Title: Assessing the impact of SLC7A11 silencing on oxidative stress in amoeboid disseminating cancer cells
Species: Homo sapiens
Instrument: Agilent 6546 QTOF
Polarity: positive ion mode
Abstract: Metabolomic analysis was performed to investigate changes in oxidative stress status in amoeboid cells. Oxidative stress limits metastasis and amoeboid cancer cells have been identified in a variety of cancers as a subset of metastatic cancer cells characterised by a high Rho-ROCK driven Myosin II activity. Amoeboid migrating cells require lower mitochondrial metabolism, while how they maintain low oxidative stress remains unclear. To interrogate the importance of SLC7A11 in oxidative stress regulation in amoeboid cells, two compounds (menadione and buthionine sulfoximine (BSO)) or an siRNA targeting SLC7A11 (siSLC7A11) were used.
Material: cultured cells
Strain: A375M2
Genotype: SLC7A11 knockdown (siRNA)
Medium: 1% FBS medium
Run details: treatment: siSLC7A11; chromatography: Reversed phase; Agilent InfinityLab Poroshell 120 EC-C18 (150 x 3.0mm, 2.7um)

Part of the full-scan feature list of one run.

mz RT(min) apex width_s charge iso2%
786.767 1.19 1.2e4 65 - -
808.754 1.19 5.3e3 32 - -
984.715 1.20 6.0e3 13 - -
1154.655 1.20 5.1e3 43 - -
962.729 1.22 9.5e3 72 - -
923.006 1.22 7.9e3 82 1 -
968.745 1.22 4.7e3 29 - -
594.838 1.24 8.4e3 54 - -
1100.748 1.24 5.2e3 21 - -
136.061 1.27 7.3e3 46 - -
766.765 1.27 6.0e3 20 - -
228.923 1.27 5.3e3 111 - -
427.826 1.27 5.0e3 93 - -
924.783 1.29 8.1e3 12 - -
398.873 1.30 1.3e4 125 - -
214.926 1.34 2.0e4 9 - -
610.805 1.35 1.4e4 101 - -
984.708 1.40 5.0e3 57 - -
802.745 1.42 5.7e3 14 - -
220.944 1.44 5.1e3 30 - -
596.804 1.47 4.7e3 18 - -
594.841 1.50 7.2e3 26 - -
802.731 1.52 7.7e3 101 - -
923.022 1.52 4.9e3 8 - -
616.814 1.54 5.2e3 4 - -
200.899 1.55 5.4e3 115 - -
770.807 1.55 5.0e3 9 - -
808.746 1.57 6.7e3 62 - -
202.923 1.60 1.5e4 107 - -
200.928 1.62 1.0e4 105 - -
418.877 1.62 9.7e3 101 - -
632.786 1.62 9.1e3 88 - -
414.849 1.67 5.5e3 15 - -
824.720 1.67 5.3e3 28 - -
214.926 1.69 2.1e4 28 - -
201.101 1.69 7.2e3 57 - -
654.764 1.69 4.7e3 18 - -
808.757 1.75 5.0e3 13 - -
394.850 1.80 8.1e3 104 - -
218.939 1.82 2.1e4 108 - -
314.877 1.84 5.6e3 33 - -
824.712 1.85 5.4e3 89 - -
594.836 1.89 5.4e3 53 - -
648.751 1.94 6.6e3 42 - -
376.905 1.95 5.6e3 12 - -
764.779 1.99 5.9e3 8 - -
440.859 2.00 6.0e3 86 - -
626.770 2.04 1.0e4 86 - -
654.762 2.04 4.7e3 39 - -
242.916 2.05 8.6e3 75 - -
396.897 2.12 8.4e3 23 - -
396.885 2.12 7.9e3 23 - -
642.745 2.12 4.8e3 13 - -
444.799 2.14 7.2e3 60 - -
420.855 2.14 7.0e3 85 - -
198.918 2.15 5.5e3 60 - -
764.800 2.15 4.9e3 12 - -
196.916 2.17 1.7e4 56 - -
109.942 2.17 1.2e4 66 - -
118.927 2.17 1.0e4 115 - -
302.891 2.19 9.7e3 75 - -
304.886 2.19 6.1e3 52 - -
780.753 2.20 5.8e3 33 - -
314.877 2.20 5.8e3 37 - -
258.881 2.22 9.0e3 62 - -
230.889 2.27 1.2e4 63 - -
271.915 2.29 5.4e3 49 - -
216.921 2.32 4.7e3 50 - -
246.933 2.34 1.5e4 123 - -
450.809 2.35 1.1e4 61 - -
252.864 2.35 6.6e3 66 - -
176.979 2.37 7.9e3 27 - -
396.891 2.39 7.0e3 6 - -
185.892 2.39 6.0e3 43 - -
198.962 2.42 5.5e3 24 - -
126.936 2.44 9.2e3 65 - -
642.737 2.45 6.9e3 65 - -
321.872 2.45 6.1e3 60 - -
226.896 2.45 5.9e3 26 - -
326.867 2.45 5.3e3 42 - -
410.816 2.47 1.0e4 95 - -
216.896 2.47 5.3e3 23 - -
214.927 2.49 2.1e4 21 - -
434.843 2.50 1.9e4 86 - -
233.890 2.50 7.8e3 55 - -
298.869 2.52 1.7e4 66 - -
212.879 2.52 9.0e3 63 - -
648.753 2.52 6.9e3 41 - -
414.840 2.54 1.1e4 140 - -
456.825 2.55 9.8e3 68 - -
197.923 2.55 8.0e3 29 - -
654.770 2.55 5.8e3 67 - -
218.888 2.57 1.0e4 78 - -
552.858 2.57 4.8e3 29 - -
117.930 2.59 1.5e4 69 - -
406.852 2.60 8.4e3 70 - -
802.734 2.60 6.2e3 5 - -
959.959 2.60 5.4e3 29 1 -
394.841 2.60 5.1e3 14 - -
418.867 2.62 5.7e3 20 - -
224.885 2.64 7.8e3 27 - -
158.968 2.65 8.9e3 13 - -
278.905 2.65 8.8e3 90 - -
418.881 2.65 6.4e3 6 - -
174.877 2.65 5.7e3 39 - -
670.734 2.65 5.1e3 51 - -
236.909 2.67 4.8e3 5 - -
206.929 2.69 5.7e3 35 - -
118.947 2.70 1.2e4 6 - -
236.886 2.70 5.1e3 7 - -
413.849 2.70 4.9e3 89 - -
282.892 2.72 1.5e4 7 - -
396.884 2.72 1.2e4 16 - -
208.908 2.72 6.7e3 5 - -
217.913 2.72 6.1e3 12 2 -
199.940 2.74 2.5e4 13 - -
376.901 2.74 9.6e3 21 - -
316.879 2.74 4.7e3 8 2 -
241.964 2.75 1.1e4 13 - -
309.889 2.75 7.8e3 11 - -
572.835 2.75 7.3e3 11 1 52
375.904 2.75 7.3e3 14 - -
308.891 2.77 1.1e4 10 - -
101.953 2.77 1.0e4 12 - -
297.906 2.77 7.9e3 11 2 -
115.956 2.77 6.8e3 10 - -
119.964 2.77 6.7e3 9 - -
466.844 2.77 5.8e3 11 - -
145.446 2.77 5.4e3 9 - -
258.916 2.77 4.6e3 13 - -
464.847 2.79 9.6e3 11 - -
298.902 2.79 7.8e3 13 - -
418.849 2.79 7.4e3 13 1 49
594.806 2.79 6.7e3 11 1 56
102.951 2.79 5.9e3 10 - -
208.935 2.79 5.2e3 10 - -
408.855 2.79 5.0e3 9 - -
267.926 2.79 4.9e3 12 - -
100.963 2.80 2.2e4 13 - -
120.953 2.80 1.6e4 13 - -
286.913 2.80 1.0e4 12 1 -
239.977 2.80 7.7e3 13 - -
143.969 2.80 6.9e3 11 - -
378.863 2.80 6.5e3 15 - -
118.974 2.80 5.3e3 12 - -
200.937 2.82 2.4e4 13 - -
209.924 2.82 2.2e4 10 - -
266.926 2.82 1.6e4 14 - -
189.934 2.82 1.3e4 11 2 -
220.921 2.82 1.1e4 14 1 -
210.923 2.82 1.0e4 11 - -
221.955 2.82 8.5e3 12 - -
103.943 2.82 7.7e3 12 - -
201.919 2.82 7.7e3 11 2 -
418.854 2.82 7.5e3 11 1 48
162.919 2.82 7.4e3 13 - -
309.391 2.82 6.0e3 10 - -
200.919 2.84 1.3e4 11 2 -
130.948 2.84 1.3e4 12 - -
180.938 2.84 1.1e4 13 - -
131.471 2.84 9.8e3 10 - -
244.945 2.84 8.8e3 13 1 37
216.950 2.84 7.1e3 12 - -
104.940 2.84 6.5e3 12 - -
190.933 2.84 5.0e3 10 - -
310.885 2.84 4.9e3 5 - -
299.885 2.84 4.8e3 8 2 -
111.459 2.85 1.4e4 11 - -
307.940 2.85 1.3e4 11 - -
111.957 2.85 1.3e4 12 - -
144.945 2.85 9.9e3 10 - -
334.889 2.85 6.9e3 12 - -
124.961 2.85 6.3e3 11 - -
145.944 2.85 5.2e3 9 - -
102.454 2.85 4.9e3 10 - -
309.938 2.85 4.8e3 10 - -
183.963 2.87 1.9e4 11 - -
108.962 2.87 1.9e4 11 - -
184.959 2.87 1.8e4 11 - -
220.909 2.87 1.2e4 11 - -
138.972 2.87 1.1e4 11 - -
210.425 2.87 1.0e4 10 - -
243.912 2.87 8.3e3 11 2 -
190.898 2.87 5.8e3 11 - -
308.942 2.87 5.7e3 11 - -
142.922 2.87 5.5e3 10 - -
122.466 2.87 4.8e3 10 - -
244.911 2.87 4.7e3 9 - -
288.897 2.89 9.9e3 13 - -
288.909 2.89 9.8e3 13 - -
218.929 2.89 8.1e3 4 - -
222.888 2.89 6.8e3 3 - -
202.911 2.89 5.1e3 13 - -
356.886 2.90 5.7e3 5 - -
144.101 2.90 5.5e3 9 - -
334.913 2.90 4.7e3 6 - -
310.889 2.92 1.1e4 5 - -
496.914 2.92 1.0e4 3 - -
356.908 2.92 7.8e3 4 - -
126.127 2.92 7.8e3 6 - -
218.185 2.92 5.0e3 7 - -
164.920 2.94 2.0e4 5 - -
272.943 2.94 1.8e4 5 - -
332.872 2.94 9.7e3 6 - -
400.860 2.94 8.5e3 5 - -
204.956 2.94 7.7e3 5 - -
604.818 2.94 6.6e3 5 - -
288.918 2.94 6.1e3 4 - -
224.905 2.94 5.3e3 7 - -
408.917 2.95 9.6e3 5 - -
468.847 2.95 9.0e3 6 - -
672.808 2.95 8.6e3 5 - -
748.850 2.95 8.4e3 5 - -
340.930 2.95 8.3e3 4 - -
680.865 2.95 7.9e3 4 - -
740.799 2.95 7.5e3 5 - -
884.826 2.95 7.4e3 4 - -
476.904 2.95 7.3e3 4 - -
544.892 2.95 6.6e3 4 - -
612.878 2.95 6.5e3 4 - -
263.146 2.95 6.1e3 7 - -
536.834 2.95 5.8e3 5 - -
876.773 2.95 5.7e3 5 - -
708.816 2.95 5.1e3 3 - -
191.076 2.95 4.7e3 6 - -
566.885 2.97 2.5e4 6 - -
158.963 2.97 2.4e4 6 - -
242.924 2.97 2.3e4 5 - -
634.872 2.97 2.1e4 5 - -
906.821 2.97 1.9e4 4 - -
626.816 2.97 1.8e4 4 - -
694.801 2.97 1.8e4 4 - -
830.775 2.97 1.7e4 4 - -
762.788 2.97 1.7e4 4 - -
422.854 2.97 1.7e4 5 - -
558.828 2.97 1.5e4 4 - -
974.807 2.97 1.5e4 4 - -
898.763 2.97 1.3e4 4 - -
966.750 2.97 1.0e4 4 - -
332.883 2.97 9.0e3 6 - -
446.885 2.97 8.2e3 5 - -
1034.739 2.97 7.0e3 4 - -
944.766 2.97 6.9e3 4 - -
786.820 2.97 6.8e3 5 - -
718.832 2.97 6.8e3 4 - -
162.950 2.97 6.1e3 6 - -
854.805 2.97 6.1e3 5 - -
1110.778 2.97 5.7e3 4 - -
922.795 2.97 5.7e3 4 - -
582.859 2.97 5.7e3 5 - -
294.937 2.97 5.6e3 5 - -
514.869 2.97 5.6e3 5 - -
106.950 2.97 5.4e3 6 - -
620.797 2.97 5.4e3 4 - -
302.853 2.97 5.4e3 4 - -
506.815 2.97 5.1e3 4 - -
914.728 2.97 4.9e3 4 - -
1042.798 2.99 9.9e3 4 - -
378.899 2.99 8.0e3 5 - -
650.841 2.99 4.9e3 6 - -
202.885 3.00 7.7e3 3 - -
600.799 3.00 6.7e3 6 - -
288.859 3.02 1.8e4 6 - -
328.851 3.02 1.6e4 6 - -
306.870 3.02 1.4e4 7 - -
180.903 3.02 9.3e3 5 - -
244.869 3.04 7.0e3 5 - -
256.820 3.15 6.5e3 7 - -
254.823 3.17 4.8e3 8 - -
296.065 3.20 2.1e4 6 1 14
191.039 3.20 2.1e4 6 1 -
180.903 3.20 9.1e3 15 - -
441.174 3.20 8.3e3 5 - -
338.049 3.20 7.0e3 5 - -
164.029 3.22 1.3e4 6 - -
515.211 3.22 1.2e4 4 1 -
273.961 3.25 4.9e3 7 - -
405.021 3.27 2.2e4 5 - -
383.040 3.27 1.5e4 5 - -
524.979 3.27 1.1e4 5 - -
142.947 3.27 9.7e3 14 - -
170.041 3.27 8.9e3 5 - -
596.037 3.27 8.1e3 5 - -
229.979 3.27 6.5e3 7 - -
462.980 3.27 5.2e3 5 - -
333.964 3.29 1.8e4 6 - -
355.946 3.29 1.6e4 7 1 -
271.964 3.29 1.4e4 7 - -
102.054 3.29 1.1e4 6 - -
546.960 3.29 6.5e3 5 - -
453.922 3.29 6.0e3 5 - -
475.903 3.29 5.2e3 6 - -
130.049 3.29 5.1e3 19 - -
203.052 3.30 2.3e4 8 1 -
246.180 3.30 1.1e4 5 - -
206.054 3.30 7.5e3 16 - -
140.068 3.30 7.1e3 4 - -
164.938 3.32 4.8e3 17 - -
399.143 3.34 7.9e3 7 1 -
674.031 3.35 2.1e4 6 1 -
630.067 3.35 1.7e4 5 1 -
426.989 3.35 1.7e4 7 1 -
119.060 3.35 1.4e4 6 - -
793.990 3.35 7.6e3 6 1 -
108.044 3.35 5.2e3 6 - -
204.086 3.37 9.2e3 5 - -
125.046 3.37 8.5e3 8 - -
110.060 3.37 7.2e3 7 - -
163.124 3.37 5.7e3 6 - -
314.083 3.40 2.2e4 6 1 -
274.090 3.40 1.0e4 7 - -
292.101 3.40 8.6e3 5 1 -
474.034 3.40 7.9e3 5 - -
370.049 3.40 7.4e3 6 - -
412.034 3.40 4.9e3 6 - -
113.029 3.44 1.4e4 5 - -
126.037 3.44 4.8e3 5 - -
129.065 3.45 1.2e4 5 - -
749.908 3.45 1.2e4 7 1 9
715.886 3.45 9.1e3 8 - -
671.921 3.45 8.8e3 8 - -
252.143 3.45 7.7e3 6 - -
1014.993 3.45 6.0e3 4 - -
410.025 3.45 5.3e3 5 - -
1058.956 3.47 1.8e4 4 1 -
1080.937 3.47 1.4e4 5 1 -
589.916 3.47 1.2e4 10 1 -
727.927 3.47 1.2e4 7 1 -
1036.975 3.47 1.0e4 5 1 -
280.897 3.47 9.4e3 9 - -
693.903 3.47 9.3e3 8 1 -
1102.919 3.47 8.3e3 5 1 -
771.890 3.47 7.7e3 8 - -
376.918 3.47 7.6e3 9 - -
394.929 3.47 6.6e3 10 - -
1124.901 3.47 6.5e3 6 1 -
793.875 3.47 5.8e3 7 - -
302.879 3.47 5.6e3 8 - -
705.945 3.47 4.7e3 4 - -
545.949 3.49 1.6e4 9 1 -
661.052 3.49 1.2e4 5 - -
611.903 3.49 6.3e3 10 - -
653.886 3.49 6.0e3 7 - -
567.932 3.50 2.0e4 10 1 -
263.145 3.50 1.5e4 4 - -
115.050 3.50 1.5e4 5 - -
683.033 3.50 1.2e4 5 - -
176.040 3.50 1.1e4 4 - -
705.015 3.50 9.2e3 4 - -
170.032 3.50 8.3e3 6 - -
416.910 3.50 6.2e3 11 - -
116.070 3.52 1.7e4 6 - -
335.093 3.54 2.2e4 6 - -
730.234 3.54 9.0e3 6 1 -
471.999 3.55 2.5e4 5 - -
369.248 3.55 2.4e4 5 1 -
568.182 3.55 1.8e4 5 1 -
343.233 3.55 1.8e4 5 - -
141.065 3.55 1.2e4 4 - -
200.931 3.55 1.2e4 5 - -
357.248 3.55 1.2e4 5 - -
466.010 3.55 1.1e4 4 - -
368.021 3.55 9.9e3 5 - -
110.071 3.55 9.6e3 5 - -
493.981 3.55 9.3e3 6 - -
272.226 3.55 8.2e3 8 - -
110.059 3.55 7.8e3 6 - -
487.993 3.55 7.8e3 5 - -
314.963 3.55 7.1e3 3 - -
324.058 3.55 7.1e3 5 - -
102.054 3.55 5.8e3 5 - -
392.032 3.55 4.9e3 9 - -
523.995 3.57 2.1e4 6 1 -
152.056 3.57 2.0e4 5 - -
524.055 3.57 1.3e4 4 - -
313.221 3.57 1.3e4 5 - -
281.123 3.57 1.1e4 5 - -
314.083 3.57 9.9e3 6 - -
862.059 3.57 9.0e3 5 1 -
884.039 3.57 8.6e3 6 1 -
465.983 3.57 8.5e3 6 - -
444.030 3.57 7.9e3 5 - -
250.092 3.57 7.7e3 12 - -
371.228 3.57 7.4e3 4 - -
235.118 3.57 7.4e3 6 - -
828.035 3.57 7.3e3 5 1 -
119.034 3.57 7.3e3 5 - -
293.193 3.57 7.2e3 6 - -
150.076 3.57 7.1e3 7 - -
101.059 3.57 7.0e3 4 - -
170.117 3.57 6.1e3 4 - -
806.052 3.57 6.1e3 6 - -
370.050 3.57 5.9e3 6 - -
167.092 3.57 5.9e3 4 - -
155.117 3.57 5.5e3 7 - -
702.065 3.57 5.1e3 4 - -
178.085 3.57 4.8e3 11 - -
641.146 3.59 2.2e4 5 1 -
272.159 3.59 2.0e4 9 1 -
252.170 3.59 1.4e4 6 - -
